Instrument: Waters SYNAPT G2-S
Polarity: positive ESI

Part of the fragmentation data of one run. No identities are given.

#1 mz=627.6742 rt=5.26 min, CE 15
Mass: 84.0791 110.0693 138.1255 139.0469 149.0842 166.9140 233.1355 295.1382 347.7294 359.6791 360.8282 395.0591 510.5525 520.2666 522.2594 526.6326 526.6857 543.2834 569.6685 578.2769 586.9106 589.3224
rel. int.: 47.3 56.3 49.1 49.1 52.7 70.9 43.6 72.7 56.3 54.5 67.3 52.7 61.8 52.7 43.6 52.7 81.8 72.7 43.6 56.3 100.0 54.5

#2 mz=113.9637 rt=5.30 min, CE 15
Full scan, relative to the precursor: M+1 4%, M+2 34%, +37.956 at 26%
Mass: 53.9505 78.0243 85.0506 87.9792 98.9622 104.0400
rel. int.: 57.3 38.0 52.0 48.0 46.0 100.0

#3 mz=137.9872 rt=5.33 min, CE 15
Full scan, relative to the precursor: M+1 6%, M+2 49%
Mass: 98.9608
rel. int.: 100.0

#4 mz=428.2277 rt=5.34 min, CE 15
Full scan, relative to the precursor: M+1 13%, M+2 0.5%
Mass: 83.1141 113.9764 137.0512 151.9911 188.8793 192.0841 192.8735 208.8523 226.8880 251.8289 257.8416 267.8433 270.1916 320.7912 321.7633 347.7990 350.0336 361.2797 372.7979 392.0209 428.2251 428.2339
rel. int.: 13.8 20.2 14.8 21.8 14.0 34.2 14.0 17.1 17.1 21.8 26.4 34.2 14.0 14.8 28.7 30.3 14.8 20.2 17.1 31.9 100.0 41.4

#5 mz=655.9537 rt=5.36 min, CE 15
Mass: 112.8898 125.9217 205.9341 246.9536 259.1481 269.7820 312.3065 334.7105 355.6603 357.1309 359.1516 367.7072 473.3563 489.6818 524.0491 525.2237 538.7915 578.8172 590.7692 617.3838 649.9362 652.5692
rel. int.: 86.7 77.3 66.7 64.0 58.7 76.0 57.3 56.0 56.0 69.3 58.7 66.7 70.7 58.7 70.7 85.3 66.7 56.0 86.7 56.0 65.3 100.0

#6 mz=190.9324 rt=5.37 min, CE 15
Mass: 74.0977 113.9694 123.9576 129.0209 129.9348 134.8944 135.0468 156.0723
rel. int.: 100.0 31.2 66.7 50.0 79.2 35.4 35.4 31.2

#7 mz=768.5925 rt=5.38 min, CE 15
Mass: 136.1681 168.0829 198.0916 231.0932 294.0518 385.1790 441.7627 450.2351 538.2158 546.9192 580.8188 610.8651 612.3162 642.8158 662.7957 698.3145 711.8118 731.5944 742.1055 744.6511 753.0806 760.3431
rel. int.: 48.0 44.0 57.0 49.0 38.0 40.0 38.0 62.0 76.0 38.0 38.0 38.0 42.0 39.0 100.0 39.0 52.0 81.0 42.0 63.0 47.0 39.0

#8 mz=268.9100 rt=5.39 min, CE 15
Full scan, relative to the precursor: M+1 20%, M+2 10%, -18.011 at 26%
Mass: 128.8945 139.0756 139.8790 149.9073 151.8948 151.9125 155.8629 172.8615 181.0650 188.0174 208.9031 209.0507 210.8795 224.1404 225.8181 237.0801 249.0183 255.1793 261.0449
rel. int.: 33.8 72.3 24.6 27.3 33.8 23.1 36.9 64.6 33.8 30.8 75.4 30.8 38.5 29.2 36.9 40.0 49.2 21.5 100.0

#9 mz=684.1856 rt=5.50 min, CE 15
Mass: 50.0196 136.0771 247.9906 259.8126 265.1131 277.9487 311.9298 313.7709 329.1956 382.2754 399.2405 404.4399 442.8712 518.1276 528.7001 577.2004 582.2993 593.2758 605.2950 615.7681 620.3221 684.1823
rel. int.: 75.5 57.8 54.4 45.6 51.0 44.4 43.3 48.9 46.7 50.0 47.8 44.4 64.5 48.9 86.7 44.4 61.1 55.6 51.1 76.7 52.2 100.0

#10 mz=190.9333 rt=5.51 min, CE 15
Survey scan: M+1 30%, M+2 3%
Mass: 99.9105 107.0461 107.0500 120.0829 132.9025 135.0425 148.9152 149.9078 151.0064 152.9032 152.9167
rel. int.: 34.3 52.9 9.9 48.0 21.9 100.0 52.1 20.6 37.0 28.6 39.8

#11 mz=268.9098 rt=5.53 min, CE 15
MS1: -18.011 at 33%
Mass: 119.0167 121.1180 134.0613 141.8928 143.9880 153.8608 153.9079 156.0785 156.8897 157.1042 161.8736 167.9187 167.9298 180.9171 185.9217 191.0737 192.9119 211.8636 211.8763 212.8804 247.8852 256.1071
rel. int.: 46.3 53.7 56.1 48.8 36.6 36.6 87.8 78.0 36.6 60.4 68.3 80.5 51.2 100.0 75.6 65.8 56.1 70.8 56.1 46.3 46.3 61.0

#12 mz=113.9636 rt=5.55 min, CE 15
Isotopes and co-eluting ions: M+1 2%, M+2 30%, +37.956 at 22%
Mass: 50.0443 50.9452 51.0006 54.9542 54.9907 60.0061 78.0076 87.8709 92.9699 105.8863 107.0500 111.9485
rel. int.: 53.1 100.0 54.9 54.9 74.2 45.2 51.6 48.4 83.9 50.7 87.1 57.5

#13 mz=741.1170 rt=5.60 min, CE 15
Mass: 191.0737 284.1516 323.3686 326.8126 329.6521 379.2717 394.8421 398.7508 406.1789 474.0315 520.7526 563.5981 567.2521 588.2482 597.7265 631.7961 653.1775 716.3718 724.5494 728.3724 732.0519 737.3300
rel. int.: 32.7 29.8 100.0 25.0 53.9 27.9 63.5 33.6 26.0 33.6 24.0 28.9 29.8 44.2 29.8 32.7 42.3 55.8 26.9 50.0 26.9 27.9

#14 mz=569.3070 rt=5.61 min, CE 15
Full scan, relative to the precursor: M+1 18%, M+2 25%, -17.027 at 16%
Mass: 84.0632 186.1331 191.0545 214.8949 228.8234 241.1333 251.1409 255.0799 262.8576 309.1719 333.8055 369.7386 402.0404 404.1247 411.2668 416.1546 437.2568 448.7741 468.5026 486.2336 508.7040 555.1769
rel. int.: 31.4 30.6 24.2 22.6 29.0 24.2 24.2 45.2 22.6 30.6 25.8 35.5 27.4 32.3 25.8 45.2 43.6 27.4 100.0 25.8 33.9 24.2

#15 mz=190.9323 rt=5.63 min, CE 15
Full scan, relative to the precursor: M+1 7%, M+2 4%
Mass: 56.0067 59.0870 63.0540 67.9853 74.9818 85.9846 112.9659 118.0768 119.8573 133.9022 135.0459 150.1295 151.0203 154.1494 157.1930 157.8053 158.0152 158.0975 173.7890 180.8696 181.9936 183.9187
rel. int.: 37.0 47.9 40.8 38.4 64.4 30.1 31.4 26.0 26.0 54.8 62.8 41.1 31.5 23.3 23.3 39.7 100.0 47.9 31.4 32.9 38.4 54.8

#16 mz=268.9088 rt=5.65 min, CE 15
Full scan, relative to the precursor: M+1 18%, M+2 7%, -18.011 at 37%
Mass: 91.0561 131.0988 131.1200 132.9026 132.9252 137.8688 153.8667 155.0325 155.8615 156.8878 157.8908 166.9316 173.1445 178.0763 182.0826 186.0204 189.9117 190.8739 192.8723 198.9304 204.8353 229.1423
rel. int.: 68.8 48.4 29.7 32.8 34.4 32.8 37.4 95.3 81.2 40.6 34.4 60.9 48.4 34.4 35.8 45.3 43.8 48.4 32.8 100.0 31.2 35.9

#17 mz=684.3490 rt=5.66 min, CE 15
Mass: 126.0542 134.0717 147.0763 200.1053 235.1107 251.1146 268.1603 359.0919 383.1920 409.2984 546.1470 549.2202 569.3126 578.2374 593.9197 599.9887 627.0161 628.8194 643.6304 656.8282 675.2681 678.0229
rel. int.: 53.9 39.6 43.6 38.5 51.3 37.2 39.7 56.4 61.5 42.3 52.6 38.5 73.1 66.7 100.0 39.7 47.4 61.5 55.1 42.3 44.9 69.2

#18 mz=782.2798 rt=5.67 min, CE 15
Mass: 84.0800 99.0577 199.0061 285.1590 297.1290 318.3107 399.1143 422.1457 435.7061 452.7907 488.2886 507.2730 643.2821 656.3074 680.8537 702.0972 721.4900 731.4354 766.6562 767.3832 778.8776 780.3932
rel. int.: 45.2 60.7 65.5 45.2 69.0 60.7 60.7 59.5 47.6 72.6 45.2 48.8 47.6 50.0 76.2 58.3 56.0 46.4 61.9 69.0 100.0 77.4

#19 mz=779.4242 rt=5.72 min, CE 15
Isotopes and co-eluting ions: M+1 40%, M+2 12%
Mass: 84.0810 110.0743 225.8193 235.1189 493.7584 534.9072 542.7705 632.8368 703.1198 730.5624 739.3500 740.1764 751.8702 762.5787 764.2452 770.7171 774.7737 776.3783 776.5192 776.7695 779.4133 779.4290
rel. int.: 49.8 31.1 48.8 30.9 31.4 35.7 39.6 35.7 39.6 30.4 57.0 48.3 72.0 100.0 34.8 53.6 31.9 63.8 35.3 34.8 38.6 68.9

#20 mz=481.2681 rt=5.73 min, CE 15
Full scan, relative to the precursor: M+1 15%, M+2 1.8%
Mass: 93.0460 112.0760 120.0788 130.0657 133.0891 147.0019 155.8976 170.0867 187.1032 216.0613 249.2942 261.3026 313.8009 324.8045 325.9994 328.9180 338.2022 351.2140 372.8738 381.7686 402.3822 476.9901
rel. int.: 37.7 62.3 40.6 40.6 30.1 33.3 52.2 49.3 27.5 53.6 100.0 100.0 46.4 30.4 52.2 37.7 75.3 53.6 40.6 29.0 53.6 34.8

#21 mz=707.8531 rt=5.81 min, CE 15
Mass: 84.0430 84.0814 110.0718 129.1029 130.0870 195.0870 370.4312 493.2183 573.0557 576.6633 602.9639 631.2178 663.0873 665.0755 667.4881 674.6364 674.8450 689.2353 692.9584 700.4216 702.1641 705.1146
rel. int.: 61.9 95.1 63.2 100.0 41.0 87.9 47.9 44.5 45.6 67.6 41.7 45.0 49.5 49.0 51.2 43.4 66.5 43.4 42.8 70.4 72.6 61.4

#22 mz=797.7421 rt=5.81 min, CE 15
Mass: 70.0647 84.0796 86.0971 110.0703 120.0809 129.1014 326.1652 687.9553 728.6448 738.6289 750.0916 772.8851 773.3814 778.7613 779.7411 779.8613 780.8922 785.6323 785.8165 789.8011 794.2460 794.4343
rel. int.: 56.0 80.1 91.6 100.0 93.3 68.3 56.6 50.2 60.7 56.0 47.6 77.7 48.2 64.4 51.8 51.3 54.4 90.0 47.1 72.8 57.6 58.1

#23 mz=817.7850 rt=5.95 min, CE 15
Mass: 70.0645 84.0803 86.0963 110.0706 120.0803 129.1021 136.0737 195.0904 783.3900 798.2083 801.7615 804.2668 804.4129 808.8782 813.6648 815.1314 815.1873 815.5383 815.6738 815.9060 816.0979 817.7822
rel. int.: 12.5 24.4 21.4 13.0 22.4 31.2 10.3 10.8 10.8 13.0 19.4 11.3 11.5 13.8 12.0 15.8 10.0 17.8 15.5 15.2 18.4 100.0

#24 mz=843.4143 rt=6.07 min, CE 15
Mass: 84.0808 110.0714 120.0797 129.1021 136.0750 819.9868 820.1263 824.4068 826.8357 827.2657 827.7044 829.9919 830.7122 837.1640 838.6215 838.6559 840.4451 840.9938 841.4058 841.5501 841.7452 843.4100
rel. int.: 20.6 11.9 10.0 12.3 8.2 8.4 9.8 13.0 14.7 12.4 14.8 9.7 10.6 9.1 9.5 11.4 7.9 11.5 17.8 11.1 9.7 100.0

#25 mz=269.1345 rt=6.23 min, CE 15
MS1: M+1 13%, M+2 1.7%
Mass: 91.0519 91.0555 96.0250 100.9570 119.0839 135.0146 136.0247 138.9503 139.0550 153.0234 170.9958 173.0923 191.0385 217.1245 222.0038 229.0349 229.8604 232.0301 235.0452 242.0515 269.1336
rel. int.: 2.3 9.8 7.5 4.3 6.4 6.6 5.9 7.5 6.7 4.8 4.0 5.6 6.9 7.5 13.6 4.0 7.8 8.0 6.7 4.0 100.0

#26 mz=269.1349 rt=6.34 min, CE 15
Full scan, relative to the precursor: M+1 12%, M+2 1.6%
Mass: 51.9531 52.0041 53.0668 54.0696 54.9100 60.0915 74.1091 77.8780 82.9962 84.0894 92.1010 98.0248 100.0368 108.9375 109.1144 113.9438 130.1056 135.8720 151.1211 157.0695 253.7537 269.1324
rel. int.: 100.0 38.7 57.1 58.6 89.3 52.4 60.6 44.8 43.9 53.0 41.6 36.8 36.2 46.8 39.0 68.8 40.1 36.6 36.7 65.3 65.7 56.3

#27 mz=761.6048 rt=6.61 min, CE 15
Mass: 70.0661 84.0814 86.0952 110.0711 120.0784 129.1037 136.0740 183.1100 184.0722 237.1340 372.2261 478.2139 508.3030 549.6395 600.6599 620.6930 650.3280 664.1207 684.3588 704.7380 749.0021 755.4175
rel. int.: 42.7 73.4 55.3 100.0 45.2 85.5 45.6 58.7 51.9 47.1 50.1 39.9 40.5 37.0 53.6 41.0 60.4 42.7 37.6 79.2 74.1 37.0

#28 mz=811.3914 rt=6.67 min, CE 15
Mass: 86.0961 110.0718 120.0807 129.1017 130.0660 705.6201 710.3130 718.1242 724.6286 728.2208 747.4885 748.8070 748.9025 755.8937 765.0608 781.9555 788.0177 796.2315 796.9882 798.7909 799.1662 802.8039
rel. int.: 78.2 54.8 65.7 52.5 48.8 46.1 52.8 100.0 53.0 44.9 62.1 38.7 63.7 38.7 38.4 43.5 52.1 61.6 42.4 38.2 53.0 53.7

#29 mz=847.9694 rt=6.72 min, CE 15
Mass: 84.0434 84.0813 86.0954 110.0705 120.0808 129.1007 136.0759 196.1904 688.8225 753.6569 763.0078 791.5717 791.6847 795.3209 805.2766 818.0875 819.2346 823.3992 826.6819 842.9241 845.9048 845.9557
rel. int.: 50.9 95.9 74.1 71.2 76.3 60.2 63.5 100.0 62.9 52.3 51.8 63.7 48.1 59.4 69.0 99.6 60.8 61.0 50.2 72.9 67.5 48.4

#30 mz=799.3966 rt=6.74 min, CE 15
Mass: 86.0975 120.0813 129.1021 136.0763 278.3343 643.5673 676.0244 681.8238 690.2512 721.1415 728.4625 732.8981 734.8158 760.0298 762.1950 766.2610 775.8889 777.0842 778.5581 779.1282 779.7508 794.0479
rel. int.: 45.2 62.7 63.9 43.7 100.0 54.0 58.0 45.2 46.1 43.7 45.2 49.0 53.1 43.1 81.9 42.8 67.9 61.8 42.3 59.8 40.2 60.6

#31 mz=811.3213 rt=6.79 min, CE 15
Mass: 84.0818 110.0718 120.0802 129.1021 184.0752 367.8982 596.9420 680.9419 702.1492 735.7528 756.1252 774.0400 775.6455 780.3249 789.6394 795.3216 802.1473 804.8088 805.8083 806.3831 807.5277 807.7575
rel. int.: 71.6 65.9 100.0 55.3 60.6 74.7 64.0 56.2 72.2 61.2 76.6 72.6 62.2 67.8 95.8 60.3 80.0 69.1 62.2 55.9 61.2 63.1

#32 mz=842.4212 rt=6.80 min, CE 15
Mass: 84.0443 84.0812 86.0964 120.0810 129.1015 136.0755 159.0913 748.0080 772.0132 781.5524 797.9204 805.1885 813.4379 813.7753 816.4259 822.6685 827.0118 828.7015 830.8251 833.2985 837.0175 840.4658
rel. int.: 87.3 59.4 60.7 99.4 97.7 36.4 65.7 34.7 33.6 44.5 42.1 49.5 46.2 58.8 40.9 34.4 43.6 43.0 33.5 35.9 100.0 55.0

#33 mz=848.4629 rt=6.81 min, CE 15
Mass: 84.0808 86.0967 110.0709 120.0805 129.1021 756.5009 767.1669 794.6639 818.9988 823.0569 826.0379 826.4174 832.0384 832.4406 833.9849 835.1181 835.9640 836.2524 838.3049 842.2152 844.3514 846.1760
rel. int.: 46.5 71.3 62.4 63.1 48.2 47.0 49.4 64.7 69.0 50.6 53.0 44.2 67.3 59.5 100.0 42.0 50.0 43.6 64.5 46.6 44.2 70.1

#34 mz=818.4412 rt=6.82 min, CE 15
Mass: 86.0962 110.0716 120.0812 129.1010 141.1015 549.5687 620.5191 640.1921 647.3411 689.8423 692.3422 696.6529 713.5827 728.5234 733.1416 745.7298 747.1786 784.6815 785.9855 803.2056 804.4868 806.0242
rel. int.: 52.1 80.9 54.7 64.2 43.9 80.9 40.8 57.6 39.7 100.0 41.2 51.9 39.7 64.9 59.2 58.0 56.5 49.6 45.4 58.0 44.3 50.8

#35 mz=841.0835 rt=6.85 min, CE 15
Mass: 56.0811 58.0716 66.9717 84.0188 84.0439 91.9385 120.0798 125.8701 178.1000 744.0215 757.2296 790.1169 799.5685 806.1743 810.6157 816.2761 823.6213 828.4028 830.9437 833.2106 838.0510 839.0854
rel. int.: 66.2 58.4 45.8 40.9 38.4 100.0 36.4 60.3 48.3 37.4 39.6 47.1 41.1 36.4 44.7 47.9 69.5 41.2 36.1 46.2 71.7 39.4

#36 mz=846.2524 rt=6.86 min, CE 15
Mass: 86.0960 120.0823 129.1025 706.3664 713.6495 729.3643 769.0540 792.5071 803.1396 806.4095 818.1174 821.8132 822.2421 824.5436 825.0247 825.1399 826.8735 828.2943 835.8914 844.2651 844.5882 844.6660
rel. int.: 58.0 34.5 35.3 38.7 34.9 40.0 100.0 37.5 34.0 42.4 43.7 36.3 37.4 78.1 44.8 33.8 66.2 32.7 35.1 63.0 44.2 39.6

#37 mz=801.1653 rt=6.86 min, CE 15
Mass: 84.0448 84.0804 86.0964 110.0709 120.0820 341.0706 637.1576 670.8008 718.7635 725.7701 741.5919 742.2690 749.3673 751.8942 761.3989 762.3757 766.5656 771.4142 778.9823 789.7921 791.7505 792.3296
rel. int.: 53.1 61.0 59.2 45.6 73.9 45.2 67.5 100.0 70.6 47.8 49.1 88.1 58.3 76.3 46.5 54.0 51.3 71.0 55.3 68.4 83.8 60.1

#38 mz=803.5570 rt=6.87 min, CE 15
Mass: 86.0968 110.0719 120.0822 232.0328 274.0287 606.3813 670.5471 683.4516 703.8449 718.0638 719.7342 747.6397 748.1607 759.8980 762.2265 767.4744 774.0398 777.3481 787.2039 789.4061 796.5690 801.9916
rel. int.: 63.9 83.9 66.7 95.4 62.2 80.8 91.8 95.9 62.8 63.4 61.0 85.4 100.0 67.4 79.1 86.6 83.2 89.6 64.0 58.2 62.2 59.3

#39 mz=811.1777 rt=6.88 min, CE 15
Mass: 84.0437 110.0708 129.0579 129.1015 136.0762 184.0709 386.9914 583.2869 642.3394 690.6508 730.7796 748.7391 753.4839 757.0626 757.8149 778.1895 786.2393 797.9116 805.5975 807.9283 808.4069 808.5581
rel. int.: 32.1 46.3 56.9 39.5 36.2 100.0 59.1 40.6 51.2 31.3 30.5 39.8 34.9 30.2 40.3 42.5 41.4 36.8 36.8 30.5 40.6 36.8

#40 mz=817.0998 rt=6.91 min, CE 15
Mass: 55.9179 70.0460 81.0977 86.8918 93.9696 107.8799 115.0695 126.0960 129.9063 164.1395 224.9805 289.3565 666.3301 784.5081 793.0323 796.5483 798.9097 800.9245 810.3670 813.8070 814.7606 815.1362
rel. int.: 81.9 37.3 38.2 59.9 55.0 42.5 67.2 43.1 47.9 75.4 35.7 53.2 44.8 100.0 55.4 49.5 63.7 63.7 76.8 59.7 67.2 76.6

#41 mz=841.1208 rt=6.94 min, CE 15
Mass: 86.0961 99.0568 110.0713 120.0813 129.1016 132.0818 530.2610 539.2499 621.8310 623.8163 642.1295 654.3491 704.8440 705.0947 748.0275 773.6998 801.5668 821.4016 821.4272 822.1740 826.5969 829.9630
rel. int.: 54.2 47.0 93.4 69.5 57.2 46.4 100.0 53.6 48.8 60.8 46.4 47.6 46.4 62.6 80.1 91.0 93.4 70.5 97.0 52.4 50.0 71.1

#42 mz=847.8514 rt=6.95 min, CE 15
Mass: 84.0449 84.0810 86.0953 120.0808 129.1028 671.8300 688.3409 696.5506 724.1345 777.6161 782.6447 785.3157 797.4941 801.3750 801.4171 808.0258 810.6172 816.7295 817.2569 823.7203 833.4324 838.4216
rel. int.: 89.7 66.7 48.6 66.1 100.0 68.8 58.3 41.8 58.7 46.9 49.0 68.8 60.8 57.4 49.8 72.7 51.5 57.4 45.6 79.4 88.7 44.3

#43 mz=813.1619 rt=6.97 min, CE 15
Mass: 70.0651 86.0965 129.1008 184.0697 184.0756 185.0702 188.0711 434.1805 456.2147 548.2684 701.8749 709.3058 714.1177 715.8488 728.7445 732.8751 733.2587 761.5569 775.7524 786.6058 796.0014 797.1812
rel. int.: 39.7 69.2 51.8 100.0 65.7 44.7 37.8 46.5 35.4 41.6 56.6 34.9 68.8 58.1 65.8 65.8 35.4 43.6 56.6 56.2 46.0 35.4

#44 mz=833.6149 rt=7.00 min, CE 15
Mass: 70.0647 84.0807 120.0818 328.1294 396.7906 707.4617 710.9461 712.5874 718.5900 729.3918 736.5955 740.0966 762.5932 773.0916 773.5868 790.0593 791.8016 793.2642 800.1010 813.2902 820.7392 827.1628
rel. int.: 45.0 41.6 39.1 36.1 48.0 82.2 46.0 42.1 51.0 36.1 54.9 90.6 37.1 45.0 100.0 45.6 54.9 69.8 46.0 39.6 45.0 95.6

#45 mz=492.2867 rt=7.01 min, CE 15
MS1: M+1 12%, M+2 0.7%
Mass: 113.0465 124.0160 131.0596 174.0709 227.1415 273.0804 281.1340 306.1293 350.7297 371.6721 385.1286 389.7692 400.9749 408.1372 420.2772 427.1358 447.0610 449.0829 470.1526 479.1536 492.2818 492.2919
rel. int.: 4.0 4.1 3.5 7.8 3.1 5.2 4.3 3.7 3.2 3.4 7.1 5.6 4.1 3.6 3.5 3.3 3.2 4.5 9.2 3.0 84.4 100.0

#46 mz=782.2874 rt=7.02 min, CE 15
Mass: 84.0793 86.0967 129.1013 201.1021 254.1463 260.9770 558.5549 561.2919 624.8458 640.3137 655.3778 655.8166 658.0226 698.8862 728.5991 741.3093 744.4114 757.0463 757.7784 766.3459 773.3863 779.4290
rel. int.: 29.8 28.8 30.2 25.6 23.6 100.0 28.3 50.8 27.1 29.1 49.6 25.6 24.4 24.0 31.8 29.1 36.4 41.1 41.5 34.1 26.0 27.9

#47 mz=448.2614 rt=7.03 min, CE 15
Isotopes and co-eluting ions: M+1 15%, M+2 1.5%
Mass: 103.0570 107.0840 109.1018 112.9915 123.9721 141.0253 161.1294 173.9315 180.0990 208.1220 216.0386 216.1319 235.1738 258.7969 301.1389 303.7958 312.8508 366.3209 397.2256 432.1733 438.2609 448.2623
rel. int.: 4.3 7.2 5.2 4.5 3.5 5.7 4.0 27.1 3.7 6.3 3.5 4.7 5.0 3.7 8.0 7.3 4.5 6.7 3.5 4.5 5.2 100.0

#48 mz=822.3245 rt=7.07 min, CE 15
Mass: 110.0715 171.1149 299.9735 584.3235 611.8276 626.3177 640.9879 669.9575 676.9261 685.3525 690.4109 703.8157 760.0314 768.6453 783.1662 788.4108 788.7333 799.3829 800.8120 815.5082 816.0654 819.1799
rel. int.: 36.6 40.9 36.5 41.8 41.4 36.0 49.8 55.6 45.4 79.6 49.0 38.7 67.6 40.5 71.2 100.0 58.3 66.7 39.2 41.4 53.4 46.3

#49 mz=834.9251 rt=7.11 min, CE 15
Mass: 110.0710 120.0814 129.0663 129.1024 179.0942 515.2542 590.6266 598.2666 632.4196 652.3875 671.3467 695.9251 741.8691 744.5467 752.0677 755.2268 758.4164 776.5949 782.0687 798.4421 806.1547 823.8782
rel. int.: 98.7 42.7 38.7 92.0 52.7 42.7 50.0 40.7 100.0 48.0 36.0 62.6 46.7 68.0 38.0 44.7 56.7 41.3 75.3 49.3 76.0 52.7

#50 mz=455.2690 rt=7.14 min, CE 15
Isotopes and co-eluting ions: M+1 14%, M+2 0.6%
Mass: 108.8939 112.0480 117.0677 157.1049 191.1086 209.1334 237.1599 253.7760 274.1795 283.0799 307.8701 313.0371 337.2727 352.1084 369.0266 380.1697 383.1652 401.2408 415.3035 419.2637 438.9469 455.2702
rel. int.: 1.5 2.0 2.6 1.5 1.2 2.7 2.2 1.1 1.6 1.4 1.2 2.9 1.3 1.5 3.3 1.8 1.5 1.4 3.1 1.4 1.8 100.0

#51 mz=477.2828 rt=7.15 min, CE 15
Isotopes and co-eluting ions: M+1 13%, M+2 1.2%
Mass: 80.0535 94.0727 108.0133 110.0561 159.1133 197.1384 225.1685 229.9567 243.7965 255.2126 273.0736 305.1551 327.1389 353.1305 355.1578 355.2654 377.2335 384.1372 407.2557 424.2796 429.1936 477.2827
rel. int.: 1.0 1.2 0.8 1.1 0.8 0.9 1.0 0.8 0.9 1.1 0.9 0.8 1.0 0.8 1.1 1.4 1.2 0.9 0.9 1.7 0.8 100.0

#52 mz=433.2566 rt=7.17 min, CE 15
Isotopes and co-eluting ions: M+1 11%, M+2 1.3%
Mass: 101.0620 119.0864 132.0915 132.9620 169.1785 201.0463 205.0325 239.1138 255.1533 284.1258 284.9500 288.8013 290.0656 311.8015 334.2229 359.1172 374.0564 375.1098 391.8474 406.2187 408.4370 433.2563
rel. int.: 3.4 3.4 4.9 3.3 2.5 2.9 3.6 4.9 2.2 2.2 2.8 2.6 2.6 2.1 2.5 2.4 2.9 2.6 2.7 4.3 3.5 100.0

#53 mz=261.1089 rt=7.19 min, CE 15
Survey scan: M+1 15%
Mass: 49.9980 57.0197 59.9678 69.0678 78.0305 92.0441 95.0945 99.9011 103.0917 107.8843 112.0598 113.8738 117.9537 120.0166 124.0711 128.0487 133.8238 133.9852 181.9648 231.1483 231.9823 255.9568
rel. int.: 24.1 26.6 19.8 24.4 36.1 20.9 27.5 27.8 45.0 19.5 100.0 54.2 28.9 25.8 24.9 20.9 33.0 45.8 59.3 21.2 27.2 23.2

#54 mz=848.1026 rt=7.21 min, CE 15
Mass: 84.0444 473.1310 612.1696 646.3248 683.5228 704.3337 709.8120 716.3568 741.1505 747.1906 755.0889 770.5486 780.1259 785.2027 789.4338 809.2916 819.3865 823.2260 842.0475 844.5317 845.5204 846.2735
rel. int.: 44.9 49.8 44.8 36.4 46.9 39.3 61.1 46.0 82.4 100.0 40.2 45.2 46.4 48.5 55.7 64.0 58.6 43.5 78.2 39.7 85.0 43.9

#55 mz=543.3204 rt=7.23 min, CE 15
Mass: 96.0795 175.9215 186.0138 279.0685 301.0760 329.1005 369.1362 370.1582 387.1333 387.1410 389.1429 409.1740 425.1749 439.1803 442.1717 443.1699 445.1748 445.1898 445.2239 461.1792 463.1994 543.3227
rel. int.: 9.9 15.4 8.4 14.9 8.5 18.2 21.6 14.4 10.8 30.3 9.8 11.2 21.3 13.9 12.6 100.0 10.6 8.4 10.4 23.6 8.9 91.7

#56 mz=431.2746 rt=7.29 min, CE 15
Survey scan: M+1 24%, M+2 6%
Mass: 97.0651 110.0626 144.0437 195.0886 202.0108 290.2780 301.9644 309.1692 311.7979 325.7603 333.7718 339.2119 346.1868 363.7343 377.1781 378.1597 398.8336 413.2662 422.1203 425.4214 426.1324 431.2742
rel. int.: 6.3 9.9 5.6 9.7 7.4 6.7 8.3 30.4 6.5 11.9 6.3 6.1 5.6 7.2 15.1 5.6 5.4 5.4 10.1 13.0 6.5 100.0

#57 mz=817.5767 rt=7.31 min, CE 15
Mass: 84.0820 129.1025 200.1444 215.1764 286.1181 391.1998 444.1180 456.2298 524.5121 602.1756 635.1440 637.7928 669.0151 670.6168 673.2305 723.5281 753.7160 756.8947 782.4100 796.7296 811.6860 813.8158
rel. int.: 29.8 35.9 25.1 24.6 26.4 34.2 26.8 41.9 25.5 54.1 22.5 23.8 57.1 24.2 38.1 28.5 28.5 30.3 29.0 100.0 25.5 48.4

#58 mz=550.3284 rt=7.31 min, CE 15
Mass: 288.0631 334.1313 416.7690 463.1944 477.2770 477.5135 492.2755 497.4521 510.2879 550.3300
rel. int.: 0.6 0.5 0.5 0.6 0.6 0.5 2.0 0.5 0.7 100.0

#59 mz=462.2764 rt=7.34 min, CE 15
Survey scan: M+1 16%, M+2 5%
Mass: 60.9660 60.9913 65.0780 68.0502 71.9230 72.8968 74.0051 77.0044 79.0427 79.1006 89.1097 90.1157 104.9924 117.1529 119.9663 181.0396 193.8999 217.7673 222.8198 319.2407 395.6900 462.2771
rel. int.: 3.1 4.2 2.3 5.2 2.2 2.3 2.6 2.5 5.7 2.7 2.3 4.6 2.5 2.8 4.0 4.6 3.7 2.6 2.8 4.0 2.5 100.0

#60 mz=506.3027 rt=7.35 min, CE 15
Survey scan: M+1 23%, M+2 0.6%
Mass: 89.0609 133.0882 173.1384 225.0120 237.9057 243.1157 295.7969 360.6674 370.7897 395.1598 412.1475 423.3611 424.7775 445.7268 446.5070 448.0024 465.5304 467.4526 472.2415 484.5701 495.1536 506.3023
rel. int.: 1.5 1.3 0.8 0.9 1.5 1.0 1.2 9.8 1.1 1.1 0.8 1.0 1.1 1.2 1.1 1.1 1.3 1.0 1.5 0.9 0.9 100.0
